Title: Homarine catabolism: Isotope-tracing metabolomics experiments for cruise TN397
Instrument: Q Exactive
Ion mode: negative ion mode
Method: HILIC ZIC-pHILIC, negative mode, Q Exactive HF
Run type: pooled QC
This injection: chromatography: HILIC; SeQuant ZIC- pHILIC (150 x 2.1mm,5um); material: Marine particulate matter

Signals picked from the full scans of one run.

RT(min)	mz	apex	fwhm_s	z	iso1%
10.64	694.0025	6.0e4	22	-	-
10.64	353.9879	4.8e4	36	-	-
10.64	839.3384	4.2e4	18	-	-
10.64	677.0003	3.9e4	30	-	-
10.66	125.9454	2.7e5	46	-	-
10.66	91.9656	1.3e5	40	-	-
10.66	596.4967	6.8e4	26	-	-
10.66	836.6765	6.0e4	15	-	-
10.66	552.6603	4.0e4	9	-	-
10.66	434.4912	3.9e4	20	-	-
10.67	108.9187	2.1e5	42	-	-
10.67	354.9863	1.7e5	29	-	-
10.67	460.9930	1.3e5	39	-	-
10.67	358.9805	8.7e4	26	-	-
10.67	252.9736	6.9e4	31	-	-
10.67	695.3342	5.6e4	26	-	-
10.67	570.9929	4.8e4	5	-	-
10.67	352.9893	4.4e4	23	-	-
10.67	594.4996	3.8e4	26	-	-
10.67	499.6571	3.7e4	9	-	-
10.69	174.0766	2.9e5	10	-	-
10.69	303.9799	2.5e5	39	-	-
10.69	144.8688	1.1e5	46	-	-
10.69	461.9914	1.0e5	23	-	-
10.69	517.9900	8.4e4	20	-	-
10.69	694.6682	6.6e4	22	-	-
10.69	157.0100	6.2e4	8	-	-
10.69	405.9927	3.7e4	28	-	-
10.71	840.0038	6.6e4	10	-	-
10.72	290.0733	1.1e5	13	-	-
10.72	305.0882	7.2e4	15	-	-
10.74	108.9009	3.9e4	21	-	-
10.75	110.9250	3.3e5	27	-	-
10.77	291.0670	3.5e5	13	-	-
10.77	118.0499	2.2e5	10	-	-
10.77	99.0188	9.1e4	8	-	-
10.78	112.9221	2.5e5	25	1	15
10.78	132.8669	5.5e4	18	-	-
10.80	146.8659	1.4e5	26	-	-
10.80	126.9026	9.9e4	9	-	-
10.81	94.9240	4.0e5	23	-	-
10.81	191.0193	5.0e4	9	-	-
10.81	111.9258	4.6e4	15	-	-
10.83	134.8827	1.6e5	6	-	-
10.83	330.9195	1.1e5	4	-	-
10.83	79.9562	1.1e5	9	-	-
10.83	123.0190	8.3e4	21	-	-
10.83	199.0045	7.9e4	9	-	-
10.83	190.0727	7.7e4	9	-	-
10.83	189.0877	7.7e4	8	-	-
10.83	152.0458	6.7e4	9	-	-
10.83	312.9089	6.0e4	5	-	-
10.83	216.0891	5.6e4	50	-	-
10.83	292.0705	5.2e4	8	-	-
10.83	172.0068	4.2e4	12	-	-
10.84	130.9563	3.9e5	7	-	-
10.84	157.9075	3.1e5	5	-	-
10.84	217.9299	1.9e5	3	-	-
10.84	92.9588	1.7e5	11	-	-
10.84	219.9270	1.5e5	4	-	-
10.84	219.0454	1.4e5	9	-	-
10.84	181.9656	1.1e5	7	-	-
10.84	94.9560	7.4e4	14	-	-
10.84	159.9047	7.2e4	4	-	-
10.84	330.0612	6.4e4	19	-	-
10.84	288.9093	6.3e4	21	-	-
10.84	135.8938	4.2e4	10	-	-
10.86	134.8937	3.5e5	8	-	-
10.86	61.0016	2.9e5	4	-	-
10.86	245.0434	2.0e5	8	-	-
10.86	253.0931	1.8e5	9	-	-
10.86	209.9339	1.6e5	9	-	-
10.86	136.8908	1.5e5	7	-	-
10.86	211.9311	8.1e4	9	-	-
10.86	100.9700	7.3e4	8	-	-
10.86	167.8360	6.7e4	10	-	-
10.86	247.0404	6.4e4	11	-	-
10.86	74.9607	6.4e4	14	-	-
10.86	108.9364	5.6e4	6	-	-
10.86	204.0510	5.0e4	7	-	-
10.86	146.0545	3.9e4	11	-	-
10.86	92.0325	3.9e4	8	-	-
10.88	286.9123	1.3e5	21	-	-
10.88	169.8334	8.0e4	8	-	-
10.88	171.8307	4.4e4	4	-	-
10.88	130.0273	4.0e4	11	-	-
10.88	168.0495	3.7e4	18	-	-
10.89	122.0349	2.0e5	11	-	-
10.89	61.0271	8.2e4	11	-	-
10.89	212.9285	3.7e4	8	-	-
10.91	181.0712	1.4e5	8	-	-
10.92	143.1069	1.8e5	25	-	-
10.94	123.0554	2.0e5	10	-	-
10.94	121.0396	1.4e5	10	-	-
10.94	146.0351	7.7e4	25	-	-
10.94	150.0300	5.1e4	33	-	-
10.94	185.0827	4.7e4	13	-	-
10.94	115.0139	4.3e4	9	-	-
10.95	129.0296	5.4e4	57	-	-
10.97	90.9702	3.5e5	16	-	-
10.97	164.0822	4.6e4	14	-	-
10.99	122.0349	2.5e5	13	-	-
10.99	157.0513	2.4e5	6	-	-
10.99	95.0240	2.3e5	13	-	-
10.99	97.0396	1.4e5	13	-	-
10.99	94.0036	5.0e4	11	-	-
10.99	117.0448	4.3e4	12	-	-
10.99	225.0891	4.2e4	7	-	-
11.00	105.0447	2.7e5	28	-	-
11.00	121.0509	2.4e5	26	-	-
11.00	118.0400	2.2e5	12	-	-
11.00	133.0510	2.2e5	15	-	-
11.00	151.0617	4.2e4	15	-	-
11.00	193.0728	3.7e4	6	-	-
11.02	61.0175	4.0e5	8	-	-
11.02	120.0193	6.4e4	32	-	-
11.02	112.0393	4.7e4	21	-	-
11.03	154.0614	1.5e5	13	-	-
11.05	321.0496	1.2e5	11	-	-
11.05	135.0443	5.3e4	7	-	-
11.05	164.0459	4.7e4	42	-	-
11.05	199.1701	4.5e4	4	-	-
11.05	110.0237	4.2e4	29	-	-
11.05	146.0544	4.0e4	7	-	-
11.06	232.9246	8.8e4	26	-	-
11.06	174.9541	6.3e4	20	-	-
11.06	113.0234	3.8e4	14	-	-
11.08	95.9750	2.8e5	13	-	-
11.08	97.0395	1.3e5	7	-	-
11.08	140.9647	9.3e4	6	-	-
11.08	138.0300	5.8e4	21	-	-
11.08	148.9610	4.2e4	12	-	-
11.09	165.0399	1.2e5	12	-	-
11.09	183.0670	4.1e4	27	-	-
11.09	210.0781	3.8e4	11	-	-
11.11	173.9569	1.1e5	13	-	-
11.11	61.0270	8.9e4	12	-	-
11.11	145.0134	7.3e4	11	-	-
11.11	212.2359	4.0e4	4	-	-
11.13	99.0077	4.9e4	19	-	-
11.13	151.0393	4.4e4	11	-	-
11.16	167.0570	6.2e4	29	-	-
11.16	228.0698	5.1e4	29	-	-
11.19	61.0015	2.4e5	11	-	-
11.19	280.1041	2.3e5	9	-	-
11.19	72.9919	1.0e5	22	-	-
11.19	237.0615	9.0e4	14	-	-
11.19	286.1067	6.7e4	10	-	-
11.19	99.0440	5.5e4	16	-	-
11.20	90.9702	3.8e5	15	-	-
11.20	214.0804	8.4e4	28	-	-
11.22	85.0283	2.4e5	17	-	-
11.22	178.0364	1.2e5	14	-	-
11.22	289.0545	1.0e5	9	-	-
11.22	104.0243	6.4e4	38	-	-
11.22	137.0459	5.1e4	17	-	-
11.22	200.0939	4.5e4	32	-	-
11.23	108.0192	1.5e5	29	-	-
11.23	289.0417	1.1e5	7	-	-
11.23	191.0557	1.0e5	9	-	-
11.23	171.1384	5.2e4	45	-	-
11.23	143.0343	4.6e4	40	-	-
11.25	535.1519	2.6e5	6	-	-
11.25	312.1305	2.3e5	11	-	-
11.25	61.1154	2.3e5	34	-	-
11.25	100.9845	1.2e5	55	-	-
11.26	331.1150	2.1e5	9	-	-
11.26	441.0376	1.9e5	9	-	-
11.26	96.0080	7.4e4	47	-	-
11.26	185.0825	6.0e4	5	-	-
11.26	133.0591	5.9e4	51	-	-
11.26	287.1252	5.6e4	9	-	-
11.26	139.0504	5.5e4	32	-	-
11.26	158.0464	5.0e4	33	-	-
11.26	225.0891	4.9e4	20	-	-
11.26	157.0114	4.4e4	16	-	-
11.26	146.0751	4.2e4	6	-	-
11.26	146.0544	4.1e4	9	-	-
11.28	145.0689	9.7e4	9	-	-
11.28	61.0044	8.0e4	9	-	-
11.28	78.9657	4.5e4	17	-	-
11.29	202.0730	6.5e4	24	-	-
11.29	140.0456	5.9e4	32	-	-
11.29	160.0620	5.4e4	10	-	-
11.29	162.0778	4.8e4	19	-	-
11.31	173.0449	3.0e5	9	-	-
11.31	195.0506	2.8e5	11	-	-
11.31	129.0548	7.8e4	27	-	-
11.32	174.0667	3.9e4	10	-	-
11.34	88.0393	3.3e5	9	-	-
11.34	127.0503	1.7e5	12	-	-
11.34	319.0276	5.6e4	7	-	-
11.34	241.0121	5.4e4	5	-	-
11.34	93.0003	4.5e4	7	-	-
11.35	131.0453	4.1e5	8	-	-
11.35	215.0326	7.8e4	37	-	-
11.35	215.0095	6.3e4	20	-	-
11.37	167.0431	5.8e4	8	-	-
11.39	118.0500	6.9e4	9	-	-
11.39	84.0273	5.8e4	34	-	-
11.40	94.0035	5.3e4	13	-	-
11.40	91.0389	5.2e4	66	-	-
11.40	164.0823	3.7e4	6	-	-
11.42	94.9306	4.5e4	4	-	-
11.43	115.0390	2.3e5	15	-	-
11.43	210.0784	5.3e4	16	-	-
11.43	163.0428	5.0e4	6	-	-
11.43	99.0440	3.9e4	7	-	-
11.45	97.0396	1.7e5	30	-	-
11.45	243.0988	1.6e5	14	-	-
11.45	219.0509	1.1e5	8	-	-
11.45	116.0343	4.4e4	21	-	-
11.46	132.9834	1.1e5	19	-	-
11.46	239.1061	3.8e4	6	-	-
11.46	201.0779	3.7e4	17	-	-
11.48	61.0042	5.9e4	9	-	-
11.48	73.0158	4.6e4	16	-	-
11.51	205.0721	4.0e4	18	-	-
11.54	242.0800	6.8e4	10	-	-
11.54	123.0190	6.6e4	23	-	-
11.55	71.0127	3.8e5	13	-	-
11.55	148.9611	8.0e4	13	-	-
11.55	160.0620	3.8e4	13	-	-
11.55	99.0077	3.7e4	8	-	-
11.57	78.9579	7.8e4	9	-	-
11.57	158.0464	4.5e4	10	-	-
11.57	203.0561	4.2e4	8	-	-
11.59	161.0449	1.6e5	14	-	-
11.59	197.0216	1.5e5	10	-	-
11.59	292.0726	8.1e4	13	-	-
11.59	216.0609	7.3e4	7	-	-
11.60	256.0957	1.2e5	9	-	-
11.60	278.0009	9.4e4	7	-	-
11.60	112.0393	5.5e4	37	-	-
11.62	155.9462	1.1e5	15	-	-
11.62	164.0710	6.9e4	8	-	-
11.62	183.0671	4.1e4	19	-	-
11.63	173.9569	3.8e5	14	1	13
11.63	235.9535	1.0e5	19	-	-
11.63	135.9700	4.9e4	14	-	-
11.63	284.2679	3.7e4	8	-	-
11.63	117.9277	3.7e4	7	-	-
11.65	188.0560	2.8e5	14	-	-
11.65	130.9564	1.4e5	16	-	-
11.65	209.9338	1.4e5	12	-	-
11.66	232.9246	3.3e5	10	-	-
11.66	310.9026	2.2e5	8	-	-
11.66	147.0291	1.7e5	17	-	-
11.66	292.8918	1.0e5	9	-	-
11.66	156.9433	7.9e4	16	-	-
11.66	152.9704	6.2e4	20	-	-
11.66	234.9214	3.7e4	8	-	-
11.68	286.9122	2.5e5	10	-	-
11.68	194.9055	1.7e5	17	-	-
11.68	233.9242	5.8e4	10	-	-
11.68	132.9534	5.0e4	14	-	-
11.68	112.0142	4.4e4	25	-	-
11.69	134.0350	3.0e5	48	-	-
11.69	148.0508	2.7e5	60	-	-
11.69	174.9541	2.0e5	15	-	-
11.69	288.9093	1.2e5	10	-	-
11.69	77.9685	8.8e4	22	-	-
11.69	78.9657	8.7e4	15	-	-
11.69	184.0623	7.1e4	28	-	-
11.69	205.1595	6.3e4	41	-	-
11.69	216.0890	5.4e4	7	-	-
11.69	156.0560	5.4e4	7	-	-
11.71	122.0349	2.4e5	22	-	-
11.71	99.0189	2.2e5	78	-	-
11.71	116.9275	2.0e5	64	-	-
11.71	346.0563	1.7e5	19	-	-
11.71	61.0040	8.5e4	20	-	-
11.71	287.9118	4.7e4	5	-	-
11.71	93.0003	4.3e4	21	-	-
11.71	201.0776	4.2e4	8	-	-
11.74	96.9837	2.0e5	44	-	-
11.74	397.9889	9.2e4	13	-	-
11.74	202.0032	5.9e4	19	-	-
11.74	80.0107	5.7e4	55	-	-
11.75	320.0114	3.7e5	15	-	-
11.77	73.0283	1.7e5	85	-	-
11.79	61.0359	1.2e5	69	-	-
11.79	117.0911	6.2e4	131	-	-
11.79	165.0775	5.7e4	44	-	-
11.80	211.0375	3.1e5	11	-	-
11.80	181.0137	1.6e5	12	-	-
11.80	237.1244	1.1e5	56	-	-
11.80	315.0812	9.6e4	11	-	-
11.80	170.9963	7.5e4	33	-	-
11.80	61.0431	5.4e4	7	-	-
11.80	73.0157	5.0e4	5	-	-
11.80	200.0568	4.9e4	18	-	-
11.80	321.0116	4.3e4	12	-	-
11.82	61.0270	1.1e5	99	-	-
11.82	98.9729	7.6e4	45	-	-
11.83	61.9982	1.2e5	67	-	-
11.83	82.9598	5.9e4	11	-	-
11.83	171.1385	5.8e4	25	-	-
11.83	132.9932	5.2e4	7	-	-
11.85	186.0254	2.4e5	19	-	-
11.86	337.0513	5.4e4	7	-	-
11.86	115.0503	5.0e4	10	-	-
11.88	168.0271	2.0e5	17	-	-
11.88	315.0691	1.5e5	12	-	-
11.89	129.0377	7.8e4	17	-	-
11.91	122.0349	3.8e5	10	-	-
11.91	159.0668	2.8e5	6	-	-
11.91	80.9157	2.6e5	5	-	-
11.91	78.9177	2.4e5	5	-	-
11.91	96.9590	1.8e5	16	-	-
11.91	144.0558	1.5e5	10	-	-
11.91	172.0623	1.4e5	10	-	-
11.91	135.0667	1.3e5	7	-	-
11.91	198.0781	1.2e5	4	-	-
11.91	134.8937	1.1e5	5	-	-
11.91	137.0460	7.3e4	5	-	-
11.91	158.0715	7.0e4	7	-	-
11.91	158.0464	6.6e4	21	-	-
11.91	154.0614	6.5e4	7	-	-
11.91	185.0826	6.2e4	25	-	-
11.91	179.0570	5.9e4	8	-	-
11.91	147.0423	5.7e4	17	-	-
11.91	210.0783	5.6e4	4	-	-
11.91	174.0667	5.4e4	8	-	-
11.91	132.0195	4.7e4	5	-	-
11.91	129.0185	4.7e4	9	-	-
11.91	79.0290	4.1e4	5	-	-
11.92	66.0085	3.1e5	5	-	-
11.92	61.0273	1.2e5	19	-	-
11.92	217.0829	1.1e5	14	-	-
11.92	104.0243	8.0e4	6	-	-
11.92	94.0036	6.0e4	5	-	-
11.94	194.9965	1.4e5	15	-	-
11.94	100.0393	1.0e5	27	-	-
11.94	272.0543	7.9e4	16	-	-
11.94	135.9701	7.1e4	18	-	-
11.94	107.0370	6.2e4	17	-	-
11.94	116.0343	5.6e4	11	-	-
11.94	203.0934	4.6e4	6	-	-
11.94	191.0567	4.5e4	6	-	-
11.95	199.1700	3.9e4	11	-	-
11.98	257.9393	6.8e4	12	-	-
12.00	131.0347	3.3e5	12	-	-
12.00	142.0402	5.3e4	20	-	-
12.00	239.1057	5.0e4	9	-	-
12.00	96.0444	3.9e4	14	-	-
12.00	339.0245	3.9e4	10	-	-
12.01	113.0234	5.5e4	20	-	-
12.06	132.0195	4.1e4	9	-	-
12.08	122.0349	2.7e5	18	-	-
12.08	225.0891	4.6e4	23	-	-
12.09	125.0347	1.7e5	24	-	-
12.09	94.0400	5.7e4	11	-	-
12.09	156.0559	5.2e4	9	-	-
12.09	167.0568	3.7e4	7	-	-
12.11	132.9833	9.6e4	13	-	-
12.11	155.9462	5.8e4	33	-	-
12.11	93.0003	4.8e4	17	-	-
12.11	165.0405	4.0e4	6	-	-
12.12	130.9564	5.4e4	19	-	-
12.12	94.0036	4.8e4	16	-	-
12.14	61.0012	2.6e5	7	-	-
12.14	115.0291	4.8e4	17	-	-
12.14	122.0714	4.4e4	6	-	-
12.15	160.0608	2.3e5	13	-	-
12.15	377.0860	1.0e5	9	-	-
12.15	174.0779	5.5e4	7	-	-
12.15	134.8937	4.4e4	18	-	-
12.15	188.0937	4.0e4	8	-	-
12.17	210.0783	4.5e4	7	-	-
12.17	212.9373	4.3e4	12	-	-
12.18	131.0353	2.3e5	11	-	-
12.18	93.0447	4.6e4	7	-	-
12.20	174.0878	1.1e5	7	-	-
12.20	93.0195	8.2e4	12	-	-
12.20	286.9123	7.6e4	32	-	-
12.20	68.0242	7.1e4	21	-	-
12.20	115.0139	4.9e4	37	-	-
12.20	178.0617	4.5e4	9	-	-
12.23	80.0106	5.7e4	91	-	-
12.25	210.0592	1.9e5	22	-	-
12.25	214.0801	1.2e5	14	-	-
12.25	87.0188	1.0e5	39	-	-
12.25	131.0816	7.5e4	14	-	-
12.25	228.0698	6.8e4	48	-	-
12.25	187.0243	4.5e4	18	-	-
12.26	87.0076	1.7e5	256	-	-
12.26	232.9246	1.2e5	32	-	-
12.26	159.0293	6.7e4	24	-	-
12.26	215.0095	4.9e4	21	-	-
12.28	87.0440	2.7e5	110	-	-
12.28	61.1154	2.4e5	39	-	-
12.28	137.0460	7.9e4	27	-	-
12.28	116.0343	4.4e4	13	-	-
12.28	144.9746	4.3e4	11	-	-
12.29	88.0393	3.2e5	13	-	-
12.29	142.0402	5.6e4	18	-	-
12.29	154.0114	5.5e4	13	-	-
12.29	116.0788	3.8e4	12	-	-
12.32	88.0029	1.1e5	131	-	-
